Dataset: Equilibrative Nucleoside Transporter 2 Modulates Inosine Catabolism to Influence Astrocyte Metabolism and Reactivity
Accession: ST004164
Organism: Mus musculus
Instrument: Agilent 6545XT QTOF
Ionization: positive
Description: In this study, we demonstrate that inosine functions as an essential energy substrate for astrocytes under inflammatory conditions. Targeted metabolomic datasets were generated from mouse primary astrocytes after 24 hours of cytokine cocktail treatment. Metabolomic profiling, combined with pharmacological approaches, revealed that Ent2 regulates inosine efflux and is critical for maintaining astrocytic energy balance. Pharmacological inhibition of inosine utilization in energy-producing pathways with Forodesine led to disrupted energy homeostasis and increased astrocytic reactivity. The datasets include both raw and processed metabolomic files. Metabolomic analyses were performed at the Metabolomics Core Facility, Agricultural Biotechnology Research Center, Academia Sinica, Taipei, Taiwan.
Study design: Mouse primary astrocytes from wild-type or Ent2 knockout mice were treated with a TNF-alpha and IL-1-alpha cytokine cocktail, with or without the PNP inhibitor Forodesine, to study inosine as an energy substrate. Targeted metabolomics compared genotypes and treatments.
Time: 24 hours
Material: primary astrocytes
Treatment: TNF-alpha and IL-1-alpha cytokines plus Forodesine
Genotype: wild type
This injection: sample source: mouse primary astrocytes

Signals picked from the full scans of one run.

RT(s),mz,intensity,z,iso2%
291,308.091,1.1e3,-,-
291,346.046,9.3e2,-,-
291,463.958,4.7e2,-,-
291,330.072,4.7e2,-,-
291,447.984,3.9e2,-,-
291,210.196,2.9e2,-,-
291,465.332,2.9e2,-,-
291,127.074,2.8e2,-,-
292,153.138,4.9e2,-,-
292,436.138,3.8e2,-,-
292,232.139,3.3e2,-,-
292,167.107,6.0e2,-,-
292,75.092,4.7e2,-,-
293,109.076,4.9e2,-,-
293,266.865,4.2e2,-,-
293,112.076,2.9e2,-,-
294,282.839,6.5e2,-,-
294,298.813,8.0e2,-,-
295,322.831,4.6e2,-,-
295,436.724,3.2e2,-,-
296,144.927,1.2e3,-,-
296,338.805,6.2e2,-,-
296,404.776,5.3e2,-,-
297,471.102,4.5e2,-,-
297,560.077,3.6e2,-,-
298,90.110,3.3e2,-,-
298,246.181,3.8e2,-,-
298,155.069,2.7e2,-,-
299,288.289,3.5e2,-,-
299,165.054,3.2e2,-,-
299,125.107,1.2e3,-,-
301,58.065,1.1e3,-,-
301,156.149,4.5e2,-,-
301,386.024,7.9e2,-,-
301,261.174,7.9e2,-,-
301,370.052,6.6e2,-,-
302,468.094,1.0e3,-,-
302,426.047,8.7e2,-,-
302,322.259,3.6e2,-,-
302,107.086,2.5e2,-,-
303,515.154,5.1e2,-,-
303,152.070,4.1e2,-,-
303,162.899,5.9e2,-,-
303,100.076,3.4e2,-,-
303,213.207,2.9e2,-,-
303,251.982,2.9e2,-,-
304,202.180,5.1e2,-,-
305,108.080,3.5e2,-,-
305,465.332,3.0e2,-,-
306,99.081,1.3e3,-,-
306,102.055,3.6e2,-,-
306,425.361,3.0e2,-,-
306,59.061,5.3e2,-,-
306,705.980,4.7e2,-,-
306,139.094,3.2e2,-,-
307,683.998,9.4e2,-,-
307,320.218,7.3e2,-,-
307,78.985,5.9e2,-,-
307,333.195,5.0e2,-,-
307,463.317,4.6e2,-,-
307,668.025,1.0e3,-,-
307,466.131,7.3e2,-,-
307,186.075,7.1e2,-,-
307,138.055,5.8e2,-,-
307,446.134,5.0e2,-,-
307,652.050,4.1e2,-,-
307,101.060,4.0e2,-,-
307,114.066,3.0e2,-,-
307,165.054,2.9e2,-,-
308,127.075,4.0e2,-,-
308,100.076,4.0e2,-,-
308,686.095,3.6e2,-,-
308,128.070,3.2e2,-,-
308,442.965,3.1e2,-,-
308,126.055,2.7e2,-,-
308,123.055,1.0e3,-,-
308,212.842,6.4e2,-,-
308,104.071,6.1e2,-,-
308,122.097,4.8e2,-,-
308,702.069,4.3e2,-,-
308,402.097,3.8e2,-,-
308,156.077,3.6e2,-,-
308,137.097,2.6e2,-,-
309,196.868,6.8e2,-,-
309,182.081,4.9e2,-,-
309,144.065,3.8e2,-,-
309,103.086,3.7e2,-,-
309,180.895,3.1e2,-,-
309,437.302,5.5e2,-,-
309,429.239,4.2e2,-,-
310,86.060,8.0e2,-,-
310,139.075,4.3e2,-,-
310,427.377,3.4e2,-,-
310,335.074,5.1e2,-,-
310,128.126,4.7e2,-,-
311,172.181,6.6e2,-,-
311,178.873,5.7e2,-,-
311,109.065,4.7e2,-,-
311,75.092,4.2e2,-,-
311,354.779,3.1e2,-,-
311,200.094,7.8e2,-,-
311,213.208,3.7e2,-,-
311,338.805,3.7e2,-,-
312,144.927,1.2e3,-,-
312,142.142,5.8e2,-,-
312,162.899,4.5e2,-,-
312,298.813,4.1e2,-,-
312,125.071,4.0e2,-,-
312,155.070,3.4e2,-,-
312,94.930,3.2e2,-,-
312,266.865,3.1e2,-,-
312,130.142,1.1e3,-,-
312,282.839,5.7e2,-,-
312,157.169,4.5e2,-,-
313,82.065,8.9e2,-,-
313,103.955,6.6e2,-,-
313,105.954,3.1e2,-,-
313,251.160,3.2e2,-,-
314,549.051,4.2e2,-,-
314,511.095,1.2e3,-,-
314,384.980,8.1e2,-,-
314,325.043,6.6e2,-,-
314,82.914,6.0e2,-,-
314,400.954,5.3e2,-,-
314,347.025,5.1e2,-,-
315,184.073,6.7e2,-,-
315,113.060,4.9e2,-,-
315,402.097,3.2e2,-,-
315,490.225,6.0e2,-,-
315,95.060,3.7e2,-,-
315,378.070,3.0e2,-,-
316,527.069,1.2e3,-,-
316,169.086,4.1e2,-,-
316,170.033,3.8e2,-,-
316,98.000,6.2e2,-,-
316,87.055,4.6e2,-,-
316,700.148,4.3e2,-,-
316,227.125,3.8e2,-,-
316,154.059,3.1e2,-,-
317,234.025,1.4e3,-,-
317,194.033,1.2e3,-,-
317,672.069,8.7e2,-,-
317,656.095,8.6e2,-,-
317,81.913,6.0e2,-,-
317,148.060,4.9e2,-,-
317,694.049,4.7e2,-,-
317,783.406,4.5e2,3,-
318,375.098,1.2e3,-,-
318,564.082,1.1e3,-,-
318,548.108,1.0e3,-,-
318,298.096,9.2e2,-,-
318,446.134,6.0e2,-,-
318,269.944,4.7e2,-,-
318,102.055,4.0e2,-,-
318,359.124,3.2e2,-,-
318,122.081,5.9e2,-,-
318,111.080,5.9e2,-,-
318,196.877,5.7e2,-,-
318,253.970,4.7e2,-,-
318,212.851,3.8e2,-,-
318,115.076,3.7e2,-,-
318,291.926,3.6e2,-,-
319,176.875,8.4e2,-,-
319,172.181,4.7e2,-,-
319,142.142,4.2e2,-,-
320,144.927,5.7e2,-,-
320,153.091,4.0e2,-,-
320,55.054,4.0e2,-,-
320,95.060,3.4e2,-,-
320,324.059,1.4e3,-,-
320,346.041,6.3e2,-,-
320,362.014,5.2e2,-,-
321,112.051,1.3e3,-,-
321,447.066,1.2e3,-,-
321,697.099,1.3e3,-,-
321,357.123,6.7e2,-,-
321,393.017,6.0e2,-,-
321,128.070,3.8e2,-,-
321,182.117,3.5e2,-,-
321,111.044,3.2e2,-,-
322,446.947,7.4e2,-,-
322,735.054,6.6e2,-,-
322,430.973,5.2e2,-,-
322,182.081,3.9e2,-,-
322,424.965,1.2e3,-,-
322,110.035,5.2e2,-,-
322,100.076,3.4e2,-,-
322,465.332,2.8e2,-,-
323,91.054,4.6e2,-,-
323,79.054,4.4e2,-,-
323,123.055,3.5e2,-,-
323,119.087,2.9e2,-,-
324,116.071,6.8e2,-,-
324,139.051,4.8e2,-,-
324,156.042,7.0e2,-,-
324,77.038,5.6e2,-,-
325,294.854,6.3e2,-,-
325,142.948,4.5e2,-,-
325,250.987,3.4e2,-,-
326,174.896,1.0e3,-,-
326,158.922,6.2e2,-,-
326,454.815,4.6e2,-,-
326,256.899,2.8e2,-,-
327,280.964,5.9e2,-,-
327,400.900,5.5e2,-,-
327,120.966,4.5e2,-,-
327,416.860,7.0e2,-,-
327,80.974,4.1e2,-,-
328,438.846,2.6e2,-,-
329,356.075,5.0e2,-,-
329,116.011,2.9e2,-,-
329,465.992,1.4e3,-,-
329,348.070,7.6e2,-,-
330,450.018,1.1e3,-,-
330,512.038,3.4e2,-,-
330,250.987,4.1e2,-,-
331,99.044,4.7e2,-,-
332,324.059,5.2e2,-,-
333,109.064,4.0e2,-,-
333,111.044,3.2e2,-,-
333,164.008,1.4e3,-,-
333,305.027,1.0e3,-,-
333,399.347,6.3e2,-,-
333,120.966,5.7e2,-,-
334,179.982,1.4e3,-,-
334,283.045,1.2e3,-,-
334,321.001,6.3e2,-,-
334,342.982,4.5e2,-,-
334,424.064,4.2e2,-,-
334,127.075,3.8e2,-,-
334,115.076,3.7e2,-,-
334,125.071,3.0e2,-,-
335,182.081,4.5e2,-,-
335,532.186,4.1e2,-,-
335,123.117,3.7e2,-,-
335,201.963,1.3e3,-,-
335,217.938,7.2e2,-,-
335,109.101,4.8e2,-,-
335,251.982,4.7e2,-,-
335,123.055,3.9e2,-,-
335,299.940,3.5e2,-,-
335,122.081,3.0e2,-,-
336,84.045,7.4e2,-,-
336,185.990,6.1e2,-,-
336,111.080,5.6e2,-,-
336,165.054,4.7e2,-,-
336,277.103,3.6e2,-,-
336,195.138,2.7e2,-,-
336,149.024,7.9e2,-,-
336,107.086,3.8e2,-,-
336,55.054,3.4e2,-,-
336,130.050,5.3e2,-,-
336,137.097,4.4e2,-,-
336,154.085,3.2e2,-,-
337,81.070,6.9e2,-,-
337,79.054,5.3e2,-,-
337,129.102,3.8e2,-,-
337,223.977,1.1e3,-,-
337,211.038,6.0e2,-,-
337,378.036,3.8e2,-,-
337,362.062,3.8e2,-,-
337,132.076,3.5e2,-,-
338,346.126,5.6e2,-,-
338,139.051,4.7e2,-,-
338,202.180,4.4e2,-,-
338,139.075,4.3e2,-,-
338,100.075,3.7e2,-,-
338,153.091,3.5e2,-,-
338,169.086,3.4e2,-,-
339,103.955,5.0e2,-,-
339,91.054,4.5e2,-,-
339,427.377,4.1e2,-,-
339,278.880,5.9e2,-,-
339,294.854,5.4e2,-,-
339,128.070,4.0e2,-,-
339,124.076,3.9e2,-,-
339,82.065,3.7e2,-,-
340,138.066,5.1e2,-,-
340,104.071,3.7e2,-,-
340,122.097,3.5e2,-,-
340,152.070,3.3e2,-,-
340,125.071,2.7e2,-,-
340,291.130,8.0e2,-,-
340,201.102,7.0e2,-,-
340,93.070,6.9e2,-,-
340,110.071,6.7e2,-,-
340,142.947,5.6e2,-,-
340,196.877,4.7e2,-,-
340,158.922,4.7e2,-,-
340,122.081,3.7e2,-,-
340,180.904,3.6e2,-,-
341,121.101,4.5e2,-,-
341,109.076,4.4e2,-,-
341,78.985,4.0e2,-,-
341,155.070,3.9e2,-,-
341,200.094,3.4e2,-,-
341,113.060,5.0e2,-,-
342,97.028,5.1e2,-,-
342,750.148,7.0e2,-,-
342,405.008,6.0e2,-,-
343,342.018,8.7e2,-,-
344,366.053,8.4e2,-,-
344,56.049,6.9e2,-,-
344,158.951,5.3e2,-,-
344,162.955,5.1e2,-,-
344,408.071,4.2e2,-,-
344,405.095,1.1e3,-,-
344,469.152,6.2e2,-,-
344,102.091,5.4e2,-,-
344,357.962,4.3e2,-,-
345,451.141,1.1e3,-,-
345,304.097,1.0e3,-,-
345,341.988,9.1e2,-,-
346,326.013,6.2e2,-,-
346,244.039,7.3e2,-,-
348,771.630,1.4e3,2,-
348,290.145,3.9e2,-,-
348,771.381,1.1e3,2,-
348,1028.169,6.8e2,3,-
348,128.070,3.1e2,-,-
349,116.071,1.3e3,-,-
349,85.084,3.7e2,-,-
350,158.165,1.4e3,-,-
350,196.877,6.1e2,-,-
350,174.896,4.8e2,-,-
350,115.123,4.7e2,-,-
350,109.064,4.3e2,-,-
350,103.955,4.2e2,-,-
350,180.904,3.8e2,-,-
350,70.065,3.6e2,-,-
350,487.293,3.1e2,-,-
350,122.081,3.5e2,-,-
350,165.054,2.8e2,-,-
351,183.102,2.9e2,-,-
351,112.076,2.8e2,-,-
352,726.150,6.7e2,-,-
352,691.066,3.4e2,-,-
353,1014.994,1.4e3,-,-
353,743.084,7.8e2,3,-
353,1036.976,6.7e2,-,-
353,1052.949,4.5e2,-,-
353,100.076,4.4e2,-,-
353,137.097,3.6e2,-,-
353,182.082,6.1e2,-,-
353,139.075,3.1e2,-,-
353,408.177,3.0e2,-,-
354,567.939,1.2e3,-,-
354,107.086,3.4e2,-,-
354,605.894,3.0e2,-,-
355,583.913,6.0e2,-,-
355,112.051,4.8e2,-,-
355,154.086,4.3e2,-,-
355,487.292,4.0e2,-,-
355,337.141,3.7e2,-,-
355,119.087,3.4e2,-,-
355,551.964,7.9e2,-,-
355,427.377,3.7e2,-,-
356,258.110,1.5e3,-,-
356,712.188,6.2e2,-,-
356,115.076,3.4e2,-,-
356,322.076,8.0e2,-,-
356,227.116,4.1e2,-,-
357,344.058,1.4e3,-,-
357,304.065,4.6e2,-,-
357,109.051,4.1e2,-,-
357,111.044,3.6e2,-,-
357,130.050,4.8e2,-,-
359,251.982,3.5e2,-,-
359,359.124,2.7e2,-,-
359,124.086,3.5e2,-,-
359,153.138,3.3e2,-,-
359,437.302,2.4e2,-,-
360,103.086,4.3e2,-,-
360,152.070,3.6e2,-,-
360,165.054,3.4e2,-,-
361,153.091,4.3e2,-,-
361,159.168,3.7e2,-,-
361,79.054,4.7e2,-,-
362,160.901,6.3e2,-,-
362,133.098,4.4e2,-,-
362,88.076,3.1e2,-,-
362,114.103,8.2e2,-,-
362,218.859,2.7e2,-,-
363,466.012,5.5e2,-,-
363,481.985,5.0e2,-,-
363,153.138,3.7e2,-,-
363,177.125,3.2e2,-,-
363,198.196,2.8e2,-,-
363,200.094,8.3e2,-,-
363,152.057,6.0e2,-,-
363,180.904,5.3e2,-,-
363,121.040,2.5e2,-,-
364,110.071,1.0e3,-,-
364,438.117,7.3e2,-,-
364,98.060,5.3e2,-,-
364,112.088,5.1e2,-,-
364,132.077,4.3e2,-,-
364,155.070,4.2e2,-,-
364,115.087,4.1e2,-,-
364,503.967,4.0e2,-,-
